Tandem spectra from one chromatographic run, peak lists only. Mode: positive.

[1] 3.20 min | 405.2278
{pk 88.1130 2, pk 95.0916 2, pk 149.0258 2, pk 323.2196 14, pk 323.2348 3, pk 327.2949 5, pk 345.2084 5, pk 345.2307 1, pk 345.2923 2, pk 405.2288 100}

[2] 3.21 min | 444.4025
{pk 100.1120 7, pk 309.2112 13, pk 310.2113 22, pk 323.2249 31, pk 324.2276 100, pk 342.2392 3, pk 383.2517 3, pk 384.2534 22, pk 427.3723 4, pk 444.3998 7}

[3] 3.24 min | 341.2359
{pk 152.0590 11, pk 227.1406 5, pk 229.0482 17, pk 240.1282 5, pk 247.0600 8, pk 265.0559 7, pk 323.2220 100}

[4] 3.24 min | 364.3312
{pk 57.0748 7, pk 95.0845 4, pk 138.1323 3, pk 253.2470 7, pk 254.2559 9, pk 255.2530 15, pk 273.2639 5, pk 323.2214 32, pk 323.2356 27, pk 327.2882 17, pk 328.2829 4, pk 329.2950 100, pk 346.3084 9, pk 347.3083 53}

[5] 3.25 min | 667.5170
{pk 309.2080 21, pk 323.2254 27, pk 341.2387 1, pk 383.2499 5, pk 563.2701 1, pk 607.5024 19, pk 649.4894 1, pk 667.5171 100}

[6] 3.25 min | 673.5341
{pk 328.2049 3, pk 329.2450 100, pk 367.2702 8, pk 367.2832 15, pk 389.2683 12, pk 613.5025 54, pk 673.5422 83}

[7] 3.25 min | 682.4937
{pk 324.1802 11, pk 324.1972 17, pk 327.2876 21, pk 338.1998 31, pk 398.2222 7, pk 430.2431 17, pk 664.4743 65, pk 682.4925 100}

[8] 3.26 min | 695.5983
{pk 329.2413 4, pk 350.3088 7, pk 351.3054 100, pk 580.5482 23, pk 635.4841 5, pk 695.6041 33}

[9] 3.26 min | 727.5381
{pk 309.2104 15, pk 323.2278 21, pk 383.2444 5, pk 443.2668 18, pk 607.4946 20, pk 667.5176 100, pk 727.5392 12}

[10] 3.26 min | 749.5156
{pk 405.2163 17, pk 465.2329 9, pk 465.2512 28, pk 615.4439 8, pk 615.4752 14, pk 629.4749 100, pk 689.4688 26, pk 689.4973 70, pk 689.5327 19, pk 705.4952 3, pk 705.5178 3, pk 714.4269 7, pk 732.3940 17}

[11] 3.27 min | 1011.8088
{pk 667.4811 9, pk 667.5234 100, pk 727.4386 22, pk 951.7040 34, pk 951.7381 4, pk 1011.8016 67}

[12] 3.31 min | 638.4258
{pk 59.0629 23, pk 242.0573 1, pk 353.1843 3, pk 353.2055 2, pk 405.2391 1, pk 413.2523 2, pk 497.4099 2, pk 525.2242 2, pk 526.2006 2, pk 526.2184 3, pk 578.1912 4, pk 581.2824 1, pk 582.2849 10, pk 638.4263 100}

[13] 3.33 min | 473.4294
{pk 88.1117 17, pk 413.2683 100, pk 414.2614 5, pk 429.9060 3, pk 455.3531 9}

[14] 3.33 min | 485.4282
{pk 100.1113 43, pk 105.0873 7, pk 172.9814 15, pk 216.9707 12, pk 302.9742 3, pk 305.2386 3, pk 323.2246 6, pk 324.2240 19, pk 324.2411 12, pk 468.3326 6, pk 485.4235 100}

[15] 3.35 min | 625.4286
{pk 370.1224 3, pk 422.2207 3, pk 521.2139 17, pk 527.3959 6, pk 565.1269 8, pk 565.1957 2, pk 625.4260 100}

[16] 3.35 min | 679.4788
{pk 100.1125 43, pk 184.0729 34, pk 559.1653 5, pk 617.1744 33, pk 618.1569 15, pk 618.1938 62, pk 619.1678 69, pk 619.1906 100, pk 619.2747 28, pk 619.7877 11}

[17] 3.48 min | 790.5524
{pk 125.0003 1, pk 184.0722 15, pk 690.4720 1, pk 772.5487 18, pk 788.0049 1, pk 788.0532 1, pk 790.5582 100}

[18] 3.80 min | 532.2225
{pk 147.0200 8, pk 165.0295 3, pk 305.0343 4, pk 335.1719 3, pk 361.0946 9, pk 417.1581 75, pk 515.3544 4, pk 532.2200 100}

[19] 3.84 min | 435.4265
{pk 83.0888 8, pk 88.1137 8, pk 100.1124 100, pk 352.1659 4, pk 352.2035 11, pk 375.2761 23, pk 435.4307 81}

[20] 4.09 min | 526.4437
{pk 88.1124 25, pk 89.0605 3, pk 133.0866 6, pk 177.1095 4, pk 265.1659 1, pk 283.1750 3, pk 327.2075 24, pk 365.1382 9, pk 413.2744 7, pk 427.3192 3, pk 491.4092 4, pk 509.3965 14, pk 526.4407 100}

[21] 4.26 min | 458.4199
{pk 88.1117 93, pk 155.0251 4, pk 156.0363 6, pk 173.0367 10, pk 286.1652 7, pk 286.1858 4, pk 297.2016 4, pk 398.2302 3, pk 398.2945 74, pk 423.3590 3, pk 441.3209 8, pk 458.4182 100}

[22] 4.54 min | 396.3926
{pk 59.0634 100, pk 101.0640 4, pk 217.1365 3, pk 321.3250 6, pk 338.3438 50, pk 361.2596 5}

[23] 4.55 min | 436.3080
{pk 98.9764 2, pk 149.0243 13, pk 167.0333 3, pk 279.1600 3, pk 372.2594 2, pk 374.2741 8, pk 376.2888 51, pk 391.2799 5, pk 391.2937 2, pk 436.3108 100}

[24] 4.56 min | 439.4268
{pk 60.0467 8, pk 100.1141 26, pk 102.0917 99, pk 102.1293 64, pk 149.0207 8, pk 214.9526 8, pk 240.1498 5, pk 338.3390 46, pk 338.3604 9, pk 374.2675 5, pk 376.2878 58, pk 394.3088 5, pk 422.3318 5, pk 439.4284 100}

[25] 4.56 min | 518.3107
{pk 180.9766 19, pk 360.3245 85, pk 458.1367 4, pk 458.2864 10, pk 458.3019 13, pk 518.3160 100}

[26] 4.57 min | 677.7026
{pk 304.3047 5, pk 321.3168 5, pk 322.3155 14, pk 323.3214 7, pk 338.3416 59, pk 339.3449 100, pk 340.3478 64, pk 617.1855 8, pk 618.1788 6}

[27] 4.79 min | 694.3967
{pk 74.0977 6, pk 509.1829 11, pk 565.2430 7, pk 579.5316 6, pk 621.3062 100, pk 694.3903 97}

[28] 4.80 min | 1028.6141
{pk 509.1838 6, pk 565.2486 8, pk 621.3096 100, pk 638.3347 39, pk 1028.6100 14}

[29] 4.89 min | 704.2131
{pk 281.0529 8, pk 341.0119 9, pk 355.0653 10, pk 355.0836 12, pk 356.0714 9, pk 357.0691 39, pk 371.0954 13, pk 373.1048 20, pk 429.0927 7, pk 431.0776 18, pk 446.1227 8, pk 447.1244 7, pk 669.1857 8, pk 704.2099 100}

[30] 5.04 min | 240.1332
{pk 84.1110 2, pk 85.0404 45, pk 127.0515 4, pk 127.0857 72, pk 149.0229 13, pk 164.0748 4, pk 177.0519 6, pk 180.9727 5, pk 194.1111 2, pk 198.0864 13, pk 198.1345 7, pk 240.1336 100}

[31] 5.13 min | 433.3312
{pk 57.0727 9, pk 71.0876 9, pk 85.1015 13, pk 127.1456 15, pk 141.1614 5, pk 149.0222 57, pk 275.1623 14, pk 289.1803 10, pk 293.1770 6, pk 307.1825 8, pk 332.1879 2, pk 350.2066 4, pk 416.3716 2, pk 433.3342 100}

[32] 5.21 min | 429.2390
{pk 203.0015 3, pk 262.9557 2, pk 280.9359 6, pk 341.0491 4, pk 369.2693 6, pk 383.3293 4, pk 429.2450 100}

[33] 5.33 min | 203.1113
{pk 60.0461 18, pk 82.9975 100, pk 83.0094 23, pk 101.0083 58, pk 101.9520 55, pk 102.0926 26, pk 102.1100 7, pk 110.9979 18, pk 121.0656 8, pk 128.9526 10, pk 143.0529 79, pk 145.0701 6, pk 161.9899 25, pk 162.0061 3}

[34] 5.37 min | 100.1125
{pk 53.0416 7, pk 55.0568 100, pk 58.0678 9, pk 83.0875 86, pk 100.1137 98}

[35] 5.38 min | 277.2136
{pk 57.0740 6, pk 98.9765 25, pk 123.0464 5, pk 157.0177 22, pk 158.9928 8, pk 165.0841 4, pk 179.1091 20, pk 216.9499 6, pk 217.0768 5, pk 220.1203 4, pk 221.1256 12, pk 235.1679 100, pk 260.1229 4, pk 277.2146 31}

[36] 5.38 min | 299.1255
{pk 96.9557 8, pk 119.0225 5, pk 130.9388 99, pk 153.0090 15, pk 187.0008 100, pk 243.0661 38, pk 282.1731 6}

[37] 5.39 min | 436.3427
{pk 121.0273 6, pk 149.0206 70, pk 167.0278 15, pk 180.0734 7, pk 271.9818 16, pk 279.1476 6, pk 279.1601 6, pk 352.1966 2, pk 391.2853 72, pk 419.1491 10, pk 419.2907 5, pk 419.3127 21, pk 436.3373 100}

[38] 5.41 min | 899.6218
{pk 83.0857 1, pk 100.1120 4, pk 100.1212 1, pk 453.3147 7, pk 899.6174 100}

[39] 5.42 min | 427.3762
{pk 71.0873 11, pk 81.0742 7, pk 83.0470 4, pk 88.1120 7, pk 121.1035 9, pk 121.1118 6, pk 139.1105 30, pk 185.1162 100, pk 185.1300 23, pk 203.1162 4, pk 297.2262 8, pk 315.2509 25, pk 371.2341 6, pk 427.3743 89}

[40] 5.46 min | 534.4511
{pk 88.1124 100, pk 102.1337 4, pk 397.0448 11}

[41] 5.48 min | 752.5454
{pk 146.9817 9, pk 465.2352 4, pk 547.4712 20, pk 569.4534 76, pk 693.4457 100, pk 750.1315 4}

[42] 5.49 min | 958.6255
{pk 219.1799 5, pk 592.2381 1, pk 752.5057 6, pk 799.4537 1, pk 800.4454 1, pk 800.4780 13, pk 800.5084 12, pk 800.5369 1, pk 857.5500 2, pk 898.3463 2, pk 927.9288 2, pk 958.6246 100}

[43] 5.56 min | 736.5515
{pk 450.3008 1, pk 508.3345 1, pk 547.4736 11, pk 553.4721 9, pk 564.5298 1, pk 595.4711 20, pk 618.2013 1, pk 677.4397 1, pk 677.4724 8, pk 736.5433 100}

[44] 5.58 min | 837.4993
{pk 569.4454 2, pk 569.4678 3, pk 651.5217 3, pk 652.5326 23, pk 693.4379 9, pk 752.5142 61, pk 837.4926 100}

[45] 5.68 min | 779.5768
{pk 146.9818 8, pk 574.4874 15, pk 595.4670 13, pk 596.4718 75, pk 719.4575 9, pk 720.4613 100, pk 777.0427 6}

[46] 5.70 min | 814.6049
{pk 184.0724 11, pk 756.5496 100, pk 814.6008 23}

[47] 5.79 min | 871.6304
{pk 88.1120 12, pk 184.0733 3, pk 611.5107 2, pk 666.4857 4, pk 725.5622 8, pk 726.5459 2, pk 756.5327 4, pk 756.5581 5, pk 784.5034 2, pk 811.4670 2, pk 811.5242 7, pk 811.5439 2, pk 840.5181 2, pk 871.6255 100}

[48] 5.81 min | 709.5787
{pk 184.0755 1, pk 496.4997 4, pk 520.4980 1, pk 520.5153 1, pk 526.5199 15, pk 650.5081 28, pk 709.5822 100}

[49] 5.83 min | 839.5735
{pk 449.3547 5, pk 579.5333 50, pk 652.5367 26, pk 653.5354 27, pk 654.5426 100, pk 781.5624 29, pk 822.5550 4}

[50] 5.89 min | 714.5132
{pk 184.0727 94, pk 573.4847 100, pk 599.5037 12, pk 712.2913 3}

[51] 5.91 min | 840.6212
{pk 184.0720 12, pk 655.5503 6, pk 782.5665 100}

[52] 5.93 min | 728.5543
{pk 184.0723 27, pk 523.4574 3, pk 545.4512 1, pk 545.4763 2, pk 587.4919 2, pk 669.4120 1, pk 669.4414 13, pk 728.5499 100}

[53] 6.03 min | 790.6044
{pk 184.0724 16, pk 603.5333 8, pk 604.5343 8, pk 605.5378 57, pk 649.5107 5, pk 732.5508 100}

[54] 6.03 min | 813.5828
{pk 341.3029 5, pk 342.3067 4, pk 627.5295 14, pk 628.5344 100}

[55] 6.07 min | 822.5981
{pk 184.0723 13, pk 385.2762 1, pk 386.2734 1, pk 387.2804 1, pk 629.5608 1, pk 740.5772 1, pk 764.5544 17, pk 822.5931 100}

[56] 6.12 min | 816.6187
{pk 184.0722 13, pk 758.5662 100, pk 816.6110 26}

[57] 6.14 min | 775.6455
{pk 184.0720 28, pk 603.5461 7, pk 717.5869 100, pk 758.5727 19, pk 775.6437 11}

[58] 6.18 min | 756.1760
{pk 184.0741 100, pk 627.5252 46}

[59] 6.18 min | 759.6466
{pk 86.0980 5, pk 124.9998 12, pk 184.0731 100, pk 184.8577 7, pk 184.9631 5, pk 185.0751 41, pk 496.3387 4, pk 497.3430 5, pk 576.5056 3, pk 757.1534 19}

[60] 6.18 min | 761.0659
{pk 124.9998 4, pk 184.0734 100, pk 185.0762 33, pk 186.0775 17}

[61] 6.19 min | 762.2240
{pk 184.0730 100, pk 185.0767 42, pk 186.0763 37, pk 187.0809 13, pk 758.5723 9, pk 759.5685 8, pk 760.1490 6}

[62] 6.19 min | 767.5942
{pk 184.0726 32, pk 185.0760 3, pk 758.5670 97, pk 759.5690 100, pk 760.5700 6}

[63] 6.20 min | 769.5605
{pk 184.0737 17, pk 575.5070 4, pk 597.4923 9, pk 721.4717 13, pk 722.4774 4, pk 758.5667 100, pk 759.5717 19}

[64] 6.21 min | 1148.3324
{pk 184.0729 6, pk 597.4846 5, pk 721.4745 11, pk 758.5673 73, pk 759.5702 11, pk 780.5488 100, pk 781.5524 16, pk 1148.3361 28}

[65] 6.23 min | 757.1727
{pk 184.0708 100, pk 185.0680 7, pk 502.3454 3, pk 575.4730 5, pk 575.5052 12, pk 603.5372 14}

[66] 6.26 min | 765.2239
{pk 579.5337 15, pk 580.5372 100, pk 624.5019 10}

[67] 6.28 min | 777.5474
{pk 337.2740 2, pk 443.2568 2, pk 478.2702 2, pk 478.3328 9, pk 502.3306 14, pk 575.5120 5, pk 616.1671 2, pk 637.4235 2, pk 640.2792 3, pk 649.4106 3, pk 664.2706 2, pk 718.4851 2, pk 775.0347 2, pk 777.5438 100}

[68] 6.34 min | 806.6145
{pk 146.9809 7, pk 601.5203 17, pk 623.5002 77, pk 747.4939 100, pk 803.9915 6}

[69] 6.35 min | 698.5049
{pk 266.2794 2, pk 279.2651 2, pk 335.2571 41, pk 337.2690 3, pk 364.2597 21, pk 438.2948 1, pk 458.2665 3, pk 557.4947 13, pk 698.5082 100}

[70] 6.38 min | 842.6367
{pk 184.0727 11, pk 657.5699 13, pk 784.5828 100, pk 842.6294 28}

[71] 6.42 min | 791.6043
{pk 184.0724 15, pk 605.5502 10, pk 606.5530 100, pk 650.5212 37}

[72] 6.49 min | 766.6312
{pk 124.9995 4, pk 184.0729 100, pk 339.2882 5, pk 480.3427 3, pk 526.3263 8, pk 625.5180 50, pk 707.4887 4, pk 764.1245 7}

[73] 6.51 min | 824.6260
{pk 184.0718 20, pk 766.5731 100}

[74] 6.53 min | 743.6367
{pk 86.0978 3, pk 124.9999 8, pk 184.0732 100, pk 185.0756 41, pk 480.3437 3, pk 481.3482 5, pk 502.3278 7, pk 503.3315 11, pk 602.5214 18, pk 741.2092 14}

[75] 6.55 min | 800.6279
{pk 184.0731 14, pk 742.5728 100, pk 800.6247 20}

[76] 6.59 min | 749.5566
{pk 266.2840 3, pk 279.2688 4, pk 364.2605 45, pk 365.2654 32, pk 385.2738 73, pk 386.2763 100, pk 508.2830 4, pk 509.2855 7, pk 608.5126 41, pk 731.5214 6}

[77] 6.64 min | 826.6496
{pk 184.0722 11, pk 768.5869 100, pk 826.6417 22}

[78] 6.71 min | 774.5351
{pk 385.2738 28, pk 390.2770 14, pk 508.2831 2, pk 633.5242 8, pk 731.4858 2, pk 756.5303 1, pk 774.5404 100}

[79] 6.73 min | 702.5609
{pk 267.2873 4, pk 280.2724 4, pk 337.2732 60, pk 338.2768 100, pk 339.2788 75, pk 364.2612 31, pk 365.2634 48, pk 366.2668 27, pk 461.2850 6, pk 462.2852 5, pk 559.5049 4, pk 560.5106 6, pk 561.5146 61, pk 684.5195 7}

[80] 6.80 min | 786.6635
{pk 86.0973 4, pk 124.9991 10, pk 184.0723 100, pk 184.8559 4, pk 184.9614 5, pk 185.1672 4, pk 524.3687 7, pk 603.5326 3, pk 784.0923 21}

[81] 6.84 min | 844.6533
{pk 184.0724 13, pk 786.5987 100, pk 844.6451 30}

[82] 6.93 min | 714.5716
{pk 280.2984 4, pk 293.2829 4, pk 337.2727 100, pk 378.2758 49, pk 460.2809 7, pk 573.5224 27, pk 696.5315 4}

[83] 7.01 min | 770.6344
{pk 184.0729 78, pk 342.3083 4, pk 627.5339 7, pk 628.5383 10, pk 629.5403 100, pk 768.1414 4}

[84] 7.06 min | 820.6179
{pk 184.0722 17, pk 762.5986 100, pk 820.6276 58}

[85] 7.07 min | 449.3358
{pk 59.0629 100, pk 386.3419 5, pk 449.3373 83}

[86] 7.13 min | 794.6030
{pk 184.0722 12, pk 653.5471 25, pk 735.5208 4, pk 794.5980 100}

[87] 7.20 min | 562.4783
{pk 159.0811 4, pk 201.0928 9, pk 265.1772 5, pk 517.4611 100, pk 527.4507 24, pk 545.4538 7, pk 562.4816 32}

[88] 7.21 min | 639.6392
{pk 88.1129 31, pk 264.2664 4, pk 264.2783 3, pk 312.2955 1, pk 516.5071 2, pk 534.5036 5, pk 534.5252 11, pk 552.5403 9, pk 639.6366 100}

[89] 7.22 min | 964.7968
{pk 413.2678 20, pk 574.5161 100, pk 788.5973 5, pk 964.7914 48}

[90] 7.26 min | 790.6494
{pk 184.0730 100, pk 185.0749 28, pk 186.0776 12, pk 605.5489 6}

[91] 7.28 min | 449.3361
{pk 59.0625 66, pk 449.3419 100}

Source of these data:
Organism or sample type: Homo sapiens
Material: plasma
Project: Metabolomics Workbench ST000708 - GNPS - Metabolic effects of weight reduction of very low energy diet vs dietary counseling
